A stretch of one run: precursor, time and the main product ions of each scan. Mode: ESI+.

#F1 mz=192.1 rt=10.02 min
    55.9	100
    59.9	86
    72.9	89
    77.0	13
    130.9	68

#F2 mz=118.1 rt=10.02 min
    55.9	79
    57.9	16
    58.0	100
    59.0	46
    59.9	53
    71.9	29
    71.9	5
    72.9	89
    76.9	30
    89.9	9
    100.1	9
    118.0	18
    118.1	3

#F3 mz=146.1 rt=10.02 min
    55.9	100
    56.9	34
    59.9	50
    60.9	9
    72.9	58
    86.9	16
    89.9	5
    91.0	22
    99.9	17
    100.9	23
    100.9	28

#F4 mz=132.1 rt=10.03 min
    51.0	16
    55.9	55
    56.9	8
    62.9	15
    63.0	30
    71.9	42
    72.9	100
    73.9	47
    86.0	20
    88.0	8
    89.9	10
    90.9	10
    90.9	5
    90.9	5
    90.9	10
    113.9	23

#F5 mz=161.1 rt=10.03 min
    55.9	25
    57.9	34
    73.9	32
    74.9	52
    77.0	20
    84.9	55
    91.0	43
    93.0	14
    96.9	15
    96.9	7
    98.9	100
    115.0	16
    124.9	25

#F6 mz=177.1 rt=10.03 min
    55.9	76
    56.9	23
    65.0	6
    71.9	34
    72.9	100
    89.9	21
    90.9	7
    91.0	4
    96.9	47
    100.9	8
    113.9	6
    114.9	2
    117.9	40
    124.9	6
    128.9	2
    149.0	2
    158.9	4
    158.9	12
    177.0	5

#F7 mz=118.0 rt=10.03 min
    55.9	49
    56.9	4
    58.0	70
    58.9	3
    59.0	16
    59.9	40
    71.9	20
    72.0	14
    72.9	100
    74.1	7
    76.9	22
    89.9	6
    98.9	10
    100.1	9
    118.0	9

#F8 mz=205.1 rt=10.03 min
    149.0	100

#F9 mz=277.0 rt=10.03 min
    72.9	100

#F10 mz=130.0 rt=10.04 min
    56.0	44
    56.9	13
    59.9	45
    72.9	14
    84.0	23
    84.0	100
    84.0	23
    102.0	34
    130.0	38

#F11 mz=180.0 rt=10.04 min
    57.9	33
    120.9	95
    124.0	96
    134.0	100

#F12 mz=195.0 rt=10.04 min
    65.0	100
    70.0	21
    77.0	22
    77.0	65
    93.0	24
    95.0	97

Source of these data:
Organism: Homo sapiens
Mass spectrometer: ABI Sciex 5600 TripleTOF
Preparation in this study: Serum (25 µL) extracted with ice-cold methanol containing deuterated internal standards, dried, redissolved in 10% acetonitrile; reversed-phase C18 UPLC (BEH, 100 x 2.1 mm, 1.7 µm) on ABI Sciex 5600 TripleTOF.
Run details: time: 4 weeks on diet; material: serum; treatment: standardized isocaloric diet; method: reversed phase C18 UPLC, ABI Sciex 5600 TripleTOF; diluted factor: 2.5
Dataset: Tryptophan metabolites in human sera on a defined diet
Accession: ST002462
